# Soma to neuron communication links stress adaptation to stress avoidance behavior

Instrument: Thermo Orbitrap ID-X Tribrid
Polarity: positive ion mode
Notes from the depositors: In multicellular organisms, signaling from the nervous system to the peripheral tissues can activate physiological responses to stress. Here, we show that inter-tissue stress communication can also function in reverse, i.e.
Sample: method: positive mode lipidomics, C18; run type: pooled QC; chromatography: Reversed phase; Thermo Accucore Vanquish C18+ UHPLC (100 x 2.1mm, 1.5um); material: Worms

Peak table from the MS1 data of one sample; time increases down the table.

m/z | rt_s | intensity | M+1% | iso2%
420.2593 | 876 | 4.2e5 | - | -
404.2643 | 876 | 3.4e5 | - | -
790.6397 | 876 | 2.6e5 | 49 | -
464.2853 | 876 | 2.6e5 | - | -
392.2645 | 876 | 2.5e5 | - | -
829.6394 | 876 | 2.3e5 | 49 | -
348.2017 | 876 | 2.1e5 | - | -
434.2748 | 876 | 2.1e5 | - | -
478.3010 | 876 | 2.0e5 | - | -
274.1649 | 876 | 2.0e5 | - | -
288.1806 | 876 | 1.9e5 | - | -
344.2068 | 876 | 1.9e5 | - | -
676.5278 | 876 | 1.8e5 | - | -
492.2804 | 876 | 1.5e5 | - | -
506.3324 | 876 | 1.5e5 | - | -
494.2959 | 876 | 1.5e5 | - | -
826.6319 | 877 | 9.3e5 | 61 | 16
1464.1013 | 877 | 8.6e5 | 89 | 48
788.5803 | 877 | 8.2e5 | 49 | -
805.6064 | 877 | 8.0e5 | 56 | 17
634.5406 | 877 | 6.5e5 | 35 | -
833.6374 | 877 | 6.0e5 | 47 | -
754.5355 | 877 | 6.0e5 | 45 | -
413.2662 | 877 | 5.5e5 | 26 | -
339.2894 | 877 | 3.9e5 | 21 | -
538.3131 | 877 | 3.2e5 | - | -
810.5619 | 877 | 2.7e5 | 55 | -
808.6212 | 877 | 2.6e5 | 51 | -
360.2018 | 877 | 1.8e5 | - | -
520.3016 | 877 | 1.8e5 | - | -
290.1962 | 877 | 1.5e5 | - | -
820.6562 | 877 | 1.5e5 | - | -
819.6583 | 877 | 1.5e5 | - | -
311.1855 | 877 | 1.4e5 | - | -
454.2647 | 877 | 1.4e5 | - | -
772.6213 | 879 | 1.4e6 | 59 | -
824.6168 | 879 | 4.9e5 | 51 | -
746.6057 | 879 | 3.2e5 | 47 | -
646.5404 | 880 | 5.8e5 | 57 | -
696.6496 | 880 | 4.4e5 | 40 | -
832.6539 | 880 | 3.8e5 | - | -
1484.1054 | 880 | 1.9e5 | 72 | -
774.5412 | 882 | 1.9e5 | 49 | -
1497.1077 | 882 | 1.5e5 | - | -
800.6652 | 883 | 9.9e5 | 44 | -
800.6551 | 883 | 4.9e5 | - | -
530.4779 | 883 | 4.6e5 | 42 | -
801.6586 | 883 | 4.1e5 | - | -
800.5522 | 883 | 3.7e5 | 59 | -
917.7315 | 883 | 2.7e5 | 43 | -
811.6062 | 885 | 4.7e5 | 117 | -
782.5696 | 885 | 4.4e5 | 56 | -
887.7215 | 885 | 3.7e5 | 73 | 24
596.5249 | 885 | 3.3e5 | 27 | -
901.7353 | 885 | 2.5e5 | 58 | 22
838.5720 | 885 | 2.2e5 | 49 | -
733.5853 | 885 | 2.2e5 | - | -
1211.4112 | 885 | 1.8e5 | 141 | -
684.5562 | 886 | 3.7e5 | 45 | -
798.6008 | 886 | 2.1e5 | - | -
823.1004 | 886 | 2.1e5 | - | -
833.6552 | 886 | 1.7e5 | 34 | -
813.1112 | 886 | 1.6e5 | - | -
797.5872 | 888 | 2.0e5 | - | -
690.5430 | 889 | 5.5e5 | 43 | -
742.5745 | 889 | 4.8e5 | 48 | -
686.6294 | 891 | 1.2e6 | 40 | -
497.4565 | 891 | 1.0e6 | 36 | -
511.5085 | 891 | 8.2e5 | 31 | 10
542.5144 | 891 | 7.8e5 | 39 | -
514.4829 | 891 | 6.1e5 | 30 | -
663.5536 | 891 | 5.9e5 | - | -
838.6311 | 891 | 2.9e5 | 69 | -
519.4384 | 891 | 2.6e5 | - | -
555.5094 | 891 | 2.3e5 | - | -
684.6134 | 891 | 2.0e5 | - | -
770.6055 | 892 | 7.7e5 | 55 | -
302.1962 | 892 | 2.7e5 | - | -
1478.1467 | 892 | 2.2e5 | - | -
512.5029 | 892 | 2.2e5 | 37 | -
747.6373 | 892 | 2.1e5 | 41 | -
767.5220 | 892 | 2.0e5 | - | -
738.5408 | 892 | 1.6e5 | - | -
762.5667 | 894 | 1.2e6 | 53 | -
1455.1605 | 894 | 7.1e5 | 81 | 40
706.5384 | 894 | 4.2e5 | 47 | -
698.5929 | 896 | 1.7e6 | 49 | -
756.6711 | 896 | 1.6e6 | 54 | 11
1332.0770 | 896 | 8.4e5 | 95 | -
728.6399 | 896 | 7.7e5 | 45 | -
796.6212 | 896 | 5.9e5 | 58 | -
714.6247 | 896 | 4.9e5 | 41 | 25
405.4455 | 896 | 3.3e5 | - | -
693.5067 | 896 | 3.1e5 | 38 | -
676.5277 | 896 | 3.0e5 | - | -
754.5361 | 896 | 2.9e5 | 46 | -
465.4667 | 896 | 2.2e5 | - | -
686.5924 | 896 | 1.5e5 | - | -
790.5962 | 897 | 1.2e6 | 51 | 12
787.6657 | 897 | 6.4e5 | 51 | -
807.6221 | 897 | 5.9e5 | 47 | -
422.3994 | 897 | 5.4e5 | - | -
835.6536 | 897 | 4.7e5 | 63 | -
832.7236 | 897 | 2.5e5 | - | -
804.6924 | 897 | 2.4e5 | - | -
1464.1004 | 897 | 2.1e5 | 120 | -
877.7001 | 897 | 1.8e5 | - | -
657.6031 | 897 | 1.7e5 | - | -
791.6542 | 897 | 1.7e5 | - | -
812.5782 | 897 | 1.6e5 | - | -
255.1228 | 897 | 1.5e5 | - | -
789.6477 | 899 | 8.9e5 | - | -
778.5956 | 899 | 6.5e5 | 48 | -
537.5354 | 899 | 4.9e5 | 40 | -
525.5606 | 899 | 4.1e5 | - | -
582.5933 | 899 | 3.0e5 | 33 | -
809.6478 | 899 | 2.5e5 | - | -
489.5395 | 899 | 2.3e5 | - | -
634.5407 | 900 | 8.5e5 | 43 | -
850.6320 | 900 | 4.6e5 | 48 | -
408.2592 | 900 | 3.6e5 | - | -
478.3892 | 900 | 3.3e5 | - | -
432.2956 | 900 | 2.4e5 | - | -
1460.1059 | 900 | 2.2e5 | 88 | -
374.2538 | 900 | 1.9e5 | - | -
750.5403 | 900 | 1.9e5 | - | -
798.6364 | 900 | 1.6e5 | 53 | -
595.5887 | 900 | 1.5e5 | - | -
740.5591 | 902 | 7.1e5 | 46 | -
450.3061 | 902 | 1.5e5 | - | -
792.5511 | 903 | 2.5e5 | 54 | -
614.5719 | 903 | 1.8e5 | - | -
781.6192 | 905 | 6.1e5 | 50 | -
884.6851 | 905 | 5.1e5 | 50 | -
872.6844 | 905 | 4.3e5 | - | -
808.5830 | 905 | 3.6e5 | 53 | -
844.6539 | 905 | 3.4e5 | 61 | -
674.5714 | 905 | 2.7e5 | 47 | -
651.4960 | 905 | 2.7e5 | 45 | -
816.6386 | 906 | 1.2e6 | - | -
663.4537 | 906 | 7.7e5 | - | -
848.6136 | 906 | 5.4e5 | 52 | -
708.5116 | 906 | 5.3e5 | 49 | 17
836.6134 | 906 | 4.3e5 | 58 | -
721.5072 | 906 | 3.8e5 | 48 | -
810.6365 | 906 | 3.7e5 | - | -
750.5586 | 906 | 3.5e5 | 49 | -
596.5250 | 906 | 3.4e5 | 34 | -
672.6138 | 906 | 2.6e5 | - | -
764.5758 | 906 | 1.6e5 | 60 | -
813.6406 | 908 | 2.3e5 | - | -
367.3360 | 908 | 2.1e5 | - | -
792.6673 | 909 | 1.7e6 | 28 | 6
838.6321 | 909 | 6.8e5 | 64 | 17
364.2331 | 909 | 4.2e5 | 20 | -
448.2905 | 909 | 3.5e5 | - | -
392.2645 | 909 | 2.8e5 | - | -
352.2330 | 909 | 2.4e5 | - | -
348.2381 | 909 | 2.2e5 | - | -
422.2749 | 909 | 1.8e5 | - | -
418.2800 | 909 | 1.8e5 | - | -
402.2850 | 909 | 1.5e5 | - | -
436.3421 | 911 | 1.2e6 | 29 | -
774.5408 | 911 | 4.3e5 | 45 | -
350.2174 | 911 | 3.7e5 | - | -
388.2695 | 911 | 2.6e5 | - | -
464.2854 | 911 | 2.5e5 | 23 | -
446.3112 | 911 | 1.8e5 | - | -
460.2905 | 911 | 1.7e5 | - | -
674.6293 | 912 | 1.3e6 | 46 | -
525.5606 | 912 | 1.1e6 | 36 | -
679.5847 | 912 | 5.4e5 | - | -
657.6031 | 912 | 5.1e5 | 40 | -
413.2662 | 912 | 4.6e5 | - | -
702.6608 | 912 | 4.5e5 | - | -
489.5394 | 912 | 4.3e5 | 38 | -
622.5406 | 912 | 3.2e5 | 47 | -
782.5704 | 912 | 2.7e5 | 61 | -
764.5561 | 912 | 2.1e5 | - | -
700.6451 | 912 | 1.9e5 | - | -
1494.1280 | 912 | 1.8e5 | - | -
766.5749 | 914 | 5.0e5 | 48 | -
830.6730 | 914 | 3.0e5 | 41 | -
678.5437 | 914 | 2.5e5 | 48 | -
821.6752 | 914 | 1.9e5 | 53 | -
794.6052 | 914 | 1.8e5 | 61 | -
688.5873 | 914 | 1.7e5 | 58 | -
660.5564 | 915 | 1.2e6 | 49 | 12
872.6844 | 915 | 7.0e5 | 46 | 20
744.5542 | 915 | 6.0e5 | 56 | -
684.2030 | 915 | 5.3e5 | 67 | -
811.6296 | 917 | 1.5e6 | 54 | -
847.7008 | 917 | 5.2e5 | 41 | 16
780.5512 | 917 | 3.1e5 | 62 | -
1462.1210 | 917 | 1.9e5 | 82 | -
1488.1371 | 917 | 1.9e5 | 118 | -
772.5853 | 917 | 1.8e5 | - | -
789.6955 | 918 | 6.5e5 | 49 | -
1490.1134 | 918 | 4.0e5 | 137 | 49
754.6187 | 918 | 3.7e5 | 37 | -
820.6534 | 918 | 1.9e5 | - | -
850.6317 | 920 | 1.6e6 | 55 | 17
702.5436 | 920 | 6.1e5 | 44 | -
1464.0980 | 920 | 1.8e5 | 110 | 56
908.6842 | 920 | 1.5e5 | - | -
810.5980 | 921 | 1.3e6 | 48 | 10
796.6212 | 921 | 4.6e5 | 73 | -
754.5364 | 921 | 2.2e5 | 50 | -
672.5565 | 923 | 3.8e5 | 51 | -
646.5407 | 924 | 1.5e6 | 48 | 12
544.4937 | 924 | 5.6e5 | 37 | -
674.5726 | 924 | 2.3e5 | - | -
717.5906 | 926 | 5.1e5 | 50 | -
1456.1110 | 927 | 1.7e6 | 93 | 49
750.5404 | 927 | 1.0e6 | 44 | -
770.5694 | 927 | 5.8e5 | 52 | -
1432.1112 | 927 | 3.0e5 | - | -
1486.1214 | 927 | 2.6e5 | 97 | -
901.7115 | 927 | 2.4e5 | 41 | -
255.1592 | 927 | 1.8e5 | - | -
829.6791 | 927 | 1.6e5 | - | -
720.5540 | 929 | 1.0e6 | 38 | -
738.5668 | 929 | 5.8e5 | 68 | 30
815.6629 | 929 | 4.6e5 | 44 | -
650.5721 | 929 | 3.6e5 | 41 | -
766.5981 | 929 | 3.0e5 | - | -
627.4961 | 929 | 2.7e5 | - | -
775.6323 | 929 | 2.6e5 | 58 | -
495.5137 | 929 | 2.4e5 | - | -
388.2332 | 929 | 1.9e5 | - | -
728.5160 | 929 | 1.9e5 | - | -
779.5937 | 929 | 1.8e5 | - | -
522.3274 | 929 | 1.5e5 | - | -
1483.1311 | 929 | 1.4e5 | - | -
1419.0988 | 931 | 1.8e5 | - | -
362.2174 | 932 | 7.2e5 | 19 | -
849.7134 | 932 | 1.7e5 | - | -
712.5251 | 932 | 1.5e5 | - | -
480.2804 | 932 | 1.5e5 | - | -
466.3011 | 932 | 1.5e5 | - | -
372.2746 | 932 | 1.5e5 | - | -
730.6558 | 934 | 7.7e5 | 51 | -
758.6869 | 934 | 6.6e5 | 57 | -
686.5720 | 934 | 4.6e5 | 48 | -
584.5251 | 934 | 3.6e5 | 48 | -
786.6371 | 934 | 3.5e5 | - | -
771.6822 | 934 | 2.6e5 | 47 | -
735.6115 | 934 | 2.6e5 | - | -
589.4804 | 934 | 2.2e5 | - | -
294.1912 | 934 | 1.6e5 | - | -
784.5852 | 935 | 1.2e6 | 53 | -
840.6478 | 935 | 5.7e5 | 51 | -
838.6326 | 935 | 5.4e5 | 59 | -
464.2854 | 935 | 2.7e5 | 29 | -
760.6217 | 937 | 1.1e6 | 48 | 12
766.5745 | 937 | 6.7e5 | 53 | -
774.6008 | 937 | 4.4e5 | 47 | -
700.5515 | 937 | 1.9e5 | - | -
747.6013 | 938 | 1.6e6 | 46 | 10
796.5851 | 938 | 1.5e6 | 51 | -
836.6138 | 938 | 4.7e5 | 60 | -
758.6060 | 938 | 2.9e5 | 50 | -
634.5408 | 938 | 2.1e5 | - | -
374.2174 | 938 | 1.8e5 | - | -
660.5564 | 940 | 1.3e6 | 43 | 10
756.5907 | 940 | 7.2e5 | 45 | -
768.5907 | 940 | 7.0e5 | 42 | -
610.5407 | 940 | 4.7e5 | 42 | -
708.5118 | 940 | 3.9e5 | 48 | -
688.5877 | 940 | 3.4e5 | - | -
700.5877 | 941 | 1.1e6 | 48 | 11
677.5116 | 941 | 9.5e5 | 50 | 10
798.6372 | 941 | 8.8e5 | 52 | 15
406.2436 | 941 | 5.7e5 | - | -
390.2488 | 941 | 4.8e5 | - | -
408.2593 | 941 | 4.6e5 | 16 | -
350.2175 | 941 | 4.3e5 | - | -
334.2225 | 941 | 3.7e5 | - | -
352.2331 | 941 | 3.4e5 | - | -
665.5119 | 941 | 2.8e5 | - | -
462.3063 | 941 | 2.8e5 | - | -
406.2800 | 941 | 2.2e5 | - | -
386.2539 | 941 | 1.9e5 | - | -
432.2592 | 941 | 1.9e5 | - | -
852.6474 | 943 | 8.3e5 | 58 | 12
750.5587 | 943 | 4.4e5 | 55 | -
744.5908 | 943 | 3.0e5 | - | -
320.2068 | 943 | 2.5e5 | - | -
698.5721 | 943 | 1.6e5 | - | -
368.2280 | 943 | 1.5e5 | - | -
752.5561 | 944 | 1.2e6 | 47 | -
697.3656 | 944 | 6.5e5 | 30 | -
764.5821 | 944 | 5.5e5 | 69 | -
969.7115 | 944 | 3.8e5 | 70 | -
792.6124 | 944 | 1.5e5 | - | -
761.6530 | 946 | 1.3e6 | 47 | 14
817.6791 | 946 | 4.5e5 | 51 | -
831.6945 | 946 | 2.5e5 | - | -
494.4933 | 946 | 2.4e5 | - | -
778.5746 | 946 | 1.7e5 | - | -
598.5781 | 946 | 1.7e5 | - | -
596.5614 | 947 | 1.1e6 | 44 | -
808.5851 | 947 | 9.9e5 | 48 | -
578.5507 | 947 | 5.7e5 | 39 | -
720.5542 | 947 | 5.6e5 | 40 | -
636.5716 | 947 | 2.7e5 | - | -
686.5931 | 947 | 2.7e5 | 34 | -
664.6028 | 947 | 2.2e5 | - | -
619.5457 | 947 | 1.9e5 | - | -
1422.1267 | 947 | 1.7e5 | - | -
742.5746 | 949 | 1.7e6 | 51 | 13
1492.1309 | 949 | 1.1e6 | 86 | 38
768.5511 | 949 | 5.8e5 | 50 | 10
826.6316 | 949 | 4.2e5 | 52 | -
1446.1260 | 949 | 3.3e5 | 93 | 66
791.6274 | 949 | 2.4e5 | 49 | -
780.5902 | 949 | 1.7e5 | - | -
623.5245 | 949 | 1.7e5 | - | -
833.6745 | 949 | 1.6e5 | - | -
1488.1359 | 949 | 1.6e5 | - | -
834.6701 | 950 | 3.7e5 | 44 | -
658.5617 | 950 | 2.7e5 | - | -
738.5409 | 950 | 2.4e5 | 53 | -
798.5990 | 950 | 2.4e5 | 50 | -
1432.1115 | 950 | 1.7e5 | - | -
1484.1428 | 950 | 1.6e5 | 93 | 49
786.6002 | 950 | 1.6e5 | 72 | -
804.6388 | 952 | 3.4e5 | - | -
1470.1259 | 952 | 2.8e5 | 92 | 54
791.6638 | 953 | 7.6e5 | 48 | 12
648.5563 | 953 | 5.9e5 | - | -
784.5849 | 953 | 5.9e5 | - | -
844.6900 | 953 | 3.0e5 | 56 | -
776.5562 | 953 | 2.9e5 | - | -
814.5812 | 953 | 2.0e5 | - | -
814.6823 | 953 | 1.7e5 | - | -
836.6136 | 955 | 1.1e6 | 47 | 18
1489.2043 | 955 | 2.9e5 | 88 | 62
628.5876 | 956 | 1.3e6 | 49 | 9
831.7065 | 956 | 8.7e5 | 57 | -
760.6214 | 956 | 6.8e5 | 58 | 13
610.5407 | 958 | 5.6e5 | - | -
852.6475 | 958 | 3.9e5 | 64 | -
1492.2249 | 958 | 2.9e5 | - | -
406.3038 | 958 | 1.7e5 | - | -
664.5877 | 959 | 4.6e5 | 37 | -
755.6507 | 959 | 3.9e5 | 41 | -
641.5116 | 959 | 3.6e5 | 33 | -
740.6400 | 959 | 2.1e5 | - | -
700.6451 | 959 | 2.0e5 | - | -
742.6559 | 961 | 1.5e6 | 57 | -
766.5738 | 961 | 8.4e5 | 52 | -
796.5855 | 961 | 5.9e5 | 50 | -
670.6342 | 961 | 2.9e5 | - | -
462.2697 | 961 | 1.9e5 | - | -
358.2225 | 961 | 1.5e5 | - | -
390.2851 | 961 | 1.5e5 | - | -
511.5085 | 962 | 1.5e6 | 33 | -
764.5820 | 962 | 6.1e5 | 45 | -
598.5406 | 962 | 4.8e5 | 41 | -
556.5665 | 962 | 4.4e5 | - | -
433.4768 | 962 | 3.4e5 | - | -
533.4905 | 962 | 2.8e5 | - | -
493.4980 | 962 | 2.7e5 | - | -
792.6131 | 962 | 2.3e5 | - | -
761.6531 | 962 | 1.8e5 | - | -
835.6899 | 964 | 9.9e5 | 58 | 15
774.5932 | 964 | 2.5e5 | - | -
691.5846 | 966 | 1.5e6 | 41 | 12
831.7032 | 966 | 1.0e6 | 47 | 17
712.6451 | 966 | 9.4e5 | 48 | -
756.7075 | 966 | 9.3e5 | 52 | 19
808.6271 | 966 | 9.2e5 | 43 | 17
525.5606 | 966 | 3.7e5 | - | -
770.7232 | 966 | 3.3e5 | - | -
489.5394 | 966 | 2.5e5 | - | -
759.6373 | 966 | 2.2e5 | - | -
742.6920 | 966 | 1.5e5 | - | -
776.6162 | 967 | 1.3e6 | 53 | 14
497.5293 | 967 | 7.6e5 | - | -
461.5082 | 967 | 4.1e5 | - | -
740.5565 | 967 | 2.3e5 | - | -
624.5929 | 967 | 2.3e5 | - | -
728.6766 | 967 | 2.1e5 | - | -
803.6364 | 969 | 1.7e6 | - | -
825.6451 | 969 | 4.5e5 | 57 | -
1142.6456 | 969 | 3.2e5 | 66 | 49
772.6656 | 969 | 2.4e5 | - | -
812.6533 | 969 | 2.3e5 | - | -
801.6196 | 969 | 2.0e5 | - | -
1434.1247 | 969 | 1.9e5 | 105 | -
738.5409 | 970 | 3.2e5 | 49 | -
857.6822 | 970 | 2.6e5 | - | -
454.2646 | 970 | 1.6e5 | - | -
610.5406 | 972 | 1.6e6 | 39 | 10
686.5720 | 972 | 8.2e5 | 42 | -
615.4970 | 972 | 3.8e5 | 46 | -
638.5725 | 972 | 3.0e5 | - | -
701.5829 | 972 | 2.9e5 | - | -
649.5599 | 972 | 2.7e5 | - | -
